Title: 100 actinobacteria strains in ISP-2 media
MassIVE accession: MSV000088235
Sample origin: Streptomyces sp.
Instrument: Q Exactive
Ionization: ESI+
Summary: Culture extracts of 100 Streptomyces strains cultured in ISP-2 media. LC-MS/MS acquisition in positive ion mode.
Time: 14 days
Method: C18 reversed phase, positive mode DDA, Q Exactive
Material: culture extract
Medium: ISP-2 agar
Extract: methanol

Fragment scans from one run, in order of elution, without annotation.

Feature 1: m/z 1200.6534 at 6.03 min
strong (>30%): 1066.6710 1084.6818 1102.6921 1120.7030
medium (5-30%): 174.1237 242.1862 244.1656 288.1916 560.3525 596.3899 614.4013 642.3948 818.5316 836.5418 854.5516 1048.6616 1067.6758 1083.6709 1085.6875 1101.6832 1103.6963 1121.7086

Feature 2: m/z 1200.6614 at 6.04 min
strong (>30%): 1084.6815 1102.6923 1120.7034
medium (5-30%): 174.1237 242.1863 244.1662 288.1918 560.3538 578.3790 596.3914 614.4003 818.5315 836.5408 854.5513 855.5538 1048.6573 1066.6702 1067.6699 1085.6833 1101.6864 1103.6962 1121.7076

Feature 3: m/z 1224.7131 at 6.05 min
strong (>30%): 288.1915 356.2542 1120.7034 1121.7063
medium (5-30%): 244.1653 542.3441 614.4011 642.3955 854.5500 1102.6920 1103.6919 1180.7249 1224.7147
weak (<5%): 174.1238 338.2444 357.2567 578.3788 674.4194 1042.6488

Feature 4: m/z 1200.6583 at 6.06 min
strong (>30%): 1084.6829 1102.6914 1103.6941 1120.7020
medium (5-30%): 174.1238 242.1860 244.1652 288.1916 516.3267 560.3543 578.3787 596.3895 614.4019 818.5294 836.5396 854.5510 1066.6716 1067.6692 1083.6606 1085.6838 1101.6754 1121.7026

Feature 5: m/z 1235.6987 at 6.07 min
strong (>30%): 1084.6819
medium (5-30%): 818.5339 1066.6719 1067.6742 1085.6851 1102.6903 1103.7012 1138.7146
weak (<5%): 242.1860 1120.6970

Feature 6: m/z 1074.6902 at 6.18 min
strong (>30%): 1012.6736 1030.7009 1031.7150 1056.6678 1074.6871
medium (5-30%): 345.3263 942.6500 952.6453 969.6819 970.6840 994.6599 1013.6716 1029.7003 1038.6433 1039.6481 1057.6573
weak (<5%): 123.0804 189.0910 681.3530 775.5901 951.6707 980.6791

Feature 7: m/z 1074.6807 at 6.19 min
strong (>30%): 1012.6671 1030.7010 1074.6855
medium (5-30%): 216.8966 253.2997 678.9371 962.2527 969.6738 970.6840 994.6537 1013.6738 1029.7009 1031.6947 1038.6460 1039.6436 1056.6593 1057.6588
weak (<5%): 137.0867 387.1306 439.2281 500.7584 789.6925

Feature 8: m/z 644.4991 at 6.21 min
strong (>30%): 644.4989
medium (5-30%): 346.3217
weak (<5%): 101.0594 113.0596 123.0418 123.0803 315.2807 344.3065 345.3088 347.3250 360.3374

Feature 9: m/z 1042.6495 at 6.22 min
strong (>30%): 980.6399 998.6634 1024.6309 1042.6484
medium (5-30%): 938.6568 962.6288 963.6319 981.6432 999.6624 1006.6196 1007.6240 1025.6342
weak (<5%): 884.6376 944.6458 988.6462

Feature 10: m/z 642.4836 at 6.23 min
strong (>30%): 344.3059 642.4837
weak (<5%): 123.0415 123.0805 327.2794 345.3090

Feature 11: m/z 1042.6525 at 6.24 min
strong (>30%): 980.6416 998.6796 1024.6335 1042.6609
medium (5-30%): 938.6684 944.6560 962.6313 981.6454 988.6478 999.6771 1006.6254 1007.6284 1025.6364
weak (<5%): 884.6359 902.6487 963.6354

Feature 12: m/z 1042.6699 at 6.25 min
strong (>30%): 998.6873 1042.6742
medium (5-30%): 884.6368 902.6475 938.6692 944.6589 962.6553 980.6615 981.6620 988.6465 999.6906 1006.6491 1024.6499 1025.6589
weak (<5%): 997.6768

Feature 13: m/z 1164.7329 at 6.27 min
strong (>30%): 632.4110 1164.7295
medium (5-30%): 560.3536 614.4020 660.4055 898.5778 1066.6698 1086.6802 1146.7162 1147.7213
weak (<5%): 130.0978 542.3433 596.3928 633.4190 661.4119 794.5065 818.5374 872.5635 997.2419 1067.6775 1068.6646 1128.7058

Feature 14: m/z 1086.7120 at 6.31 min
strong (>30%): 1024.7039 1042.7140 1086.7029
medium (5-30%): 982.6932 1006.6895 1023.6937 1025.7107 1041.7012 1043.7189 1050.6830 1067.6797 1068.6919 1069.7008
weak (<5%): 983.6988 1005.6843

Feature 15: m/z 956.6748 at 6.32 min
strong (>30%): 938.6680 956.6773
medium (5-30%): 902.6439 920.6572 921.6608 939.6740
weak (<5%): 121.1012 123.0803 335.0728 357.0561 500.2371 524.0104 903.6525

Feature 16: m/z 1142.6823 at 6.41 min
strong (>30%): 1044.6713 1062.6823 1080.6882 1088.6626 1098.6707 1106.6718 1124.6815 1142.6844
medium (5-30%): 976.6469 1008.6498 1020.6506 1026.6616 1036.6681 1045.6737 1054.6748 1063.6881 1070.6539 1081.6848 1089.6669 1099.6818 1107.6730 1125.6886

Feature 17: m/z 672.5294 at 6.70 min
strong (>30%): 672.5308
medium (5-30%): 374.3528
weak (<5%): 123.0803 304.3000 343.3106 375.3553 474.4065 602.4774 641.4882

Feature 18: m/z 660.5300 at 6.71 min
strong (>30%): 660.5306
medium (5-30%): 362.3528
weak (<5%): 345.3261 360.3369 361.3406 363.3561

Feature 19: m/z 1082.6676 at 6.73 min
strong (>30%): 860.5964 916.6212 946.6320 964.6426 1020.6679 1038.6805
medium (5-30%): 644.4574 842.5876 861.5984 886.6116 904.6202 917.6240 920.6151 934.6320 942.6363 947.6340 960.6426 961.6480 965.6432 1002.6572 1021.6700 1039.6824

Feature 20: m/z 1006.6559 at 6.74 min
strong (>30%): 962.6666 963.6694 1006.6567
medium (5-30%): 902.6449 944.6566 945.6593 988.6462
weak (<5%): 360.3372 884.6371

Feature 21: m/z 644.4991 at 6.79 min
strong (>30%): 346.3214 644.4993
weak (<5%): 101.0596 109.0646 111.0803 123.0415 123.0803 137.0570 137.0961 197.0773 347.3249 525.4467

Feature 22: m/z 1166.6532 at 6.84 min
strong (>30%): 1000.6442 1018.6544 1019.6581
medium (5-30%): 642.4436 728.4826 802.5164 858.5779 859.5802 868.2178 884.5942 914.6035 944.6196 956.6136 958.6349 962.6259 982.6300 983.6353 1001.6427 1042.6478 1060.6576 1078.6743 1079.6693

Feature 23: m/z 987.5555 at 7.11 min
strong (>30%): 150.0912 388.2227
medium (5-30%): 183.1491 211.1439 273.1230 293.1493 386.2071 418.1967 438.2384 485.2753 678.3497 777.4156 944.6564
weak (<5%): 389.2267 537.3059

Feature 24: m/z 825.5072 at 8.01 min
strong (>30%): 408.2353 422.2509 426.2459 440.2615 825.5079
medium (5-30%): 123.0415 248.1259 394.2197 409.2396 427.2502 441.2657 454.2787 565.5184 665.3980
weak (<5%): 123.0805 137.0574 262.1415 280.1519 364.2451 423.2548 436.2658 651.3842

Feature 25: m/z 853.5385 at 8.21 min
strong (>30%): 422.2509 436.2666 440.2614 454.2770 853.5386
medium (5-30%): 262.1411 280.1516 423.2541 437.2699 441.2648 455.2802 679.4132
weak (<5%): 248.1254 378.2611 392.2768 693.4296

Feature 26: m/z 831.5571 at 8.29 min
strong (>30%): 226.1437 240.1592 258.1698
medium (5-30%): 120.0655 194.1535 198.1487 212.1644 230.1751 241.1629 244.1542 254.1751 276.1806
weak (<5%): 125.0961 139.1116 227.1470

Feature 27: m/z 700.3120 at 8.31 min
strong (>30%): 659.2867
medium (5-30%): 660.2904 700.3134

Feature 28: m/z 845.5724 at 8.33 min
strong (>30%): 240.1591 258.1697
medium (5-30%): 120.0654 194.1537 212.1643 230.1749 241.1626 276.1803 497.3218
weak (<5%): 139.1116 323.1962

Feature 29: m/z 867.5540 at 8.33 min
strong (>30%): 436.2666 454.2771 867.5542
medium (5-30%): 262.1411 280.1516 392.2767 437.2699 455.2803 693.4291

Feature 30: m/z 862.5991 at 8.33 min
strong (>30%): 240.1592 258.1698
medium (5-30%): 194.1538 212.1644 230.1749 241.1627 276.1804 497.3219
weak (<5%): 120.0655

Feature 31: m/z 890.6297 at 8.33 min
strong (>30%): 240.1592 258.1698
medium (5-30%): 212.1643 230.1747 241.1626 276.1802 414.2847 432.2330 433.2368 458.2475 476.2591 477.2628 497.3221
weak (<5%): 120.0654 194.1537

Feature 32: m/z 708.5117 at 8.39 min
strong (>30%): 495.2656 551.3281 567.4957 607.3909
medium (5-30%): 496.2698 552.3315 566.5228 568.5011 608.3951 663.4541
weak (<5%): 123.0415 439.2023 664.4559

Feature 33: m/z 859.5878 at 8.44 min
strong (>30%): 240.1592 258.1698
medium (5-30%): 120.0654 194.1535 212.1644 226.1799 230.1746 241.1629 254.1748 272.1855 276.1804
weak (<5%): 139.1117

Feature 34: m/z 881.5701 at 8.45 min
strong (>30%): 436.2669 450.2825 454.2770 468.2929 881.5695
medium (5-30%): 262.1412 437.2704 440.2616 455.2806 464.2982 469.2966 482.3079 707.4478
weak (<5%): 123.0414 276.1565 280.1516 294.1674 392.2768 406.2926 422.2513 451.2854 461.2365

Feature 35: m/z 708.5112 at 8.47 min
strong (>30%): 495.2657 551.3281 607.3909
medium (5-30%): 163.0753 439.2027 496.2694 552.3314 566.5212 567.4957 608.3945 663.4533
weak (<5%): 664.4569

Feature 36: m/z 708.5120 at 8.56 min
strong (>30%): 495.2654 551.3280 607.3907
medium (5-30%): 439.2021 496.2687 552.3317 608.3947 663.4534
weak (<5%): 567.4971 664.4550

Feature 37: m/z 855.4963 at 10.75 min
strong (>30%): 286.9900 855.4954
medium (5-30%): 226.9513
weak (<5%): 305.0006
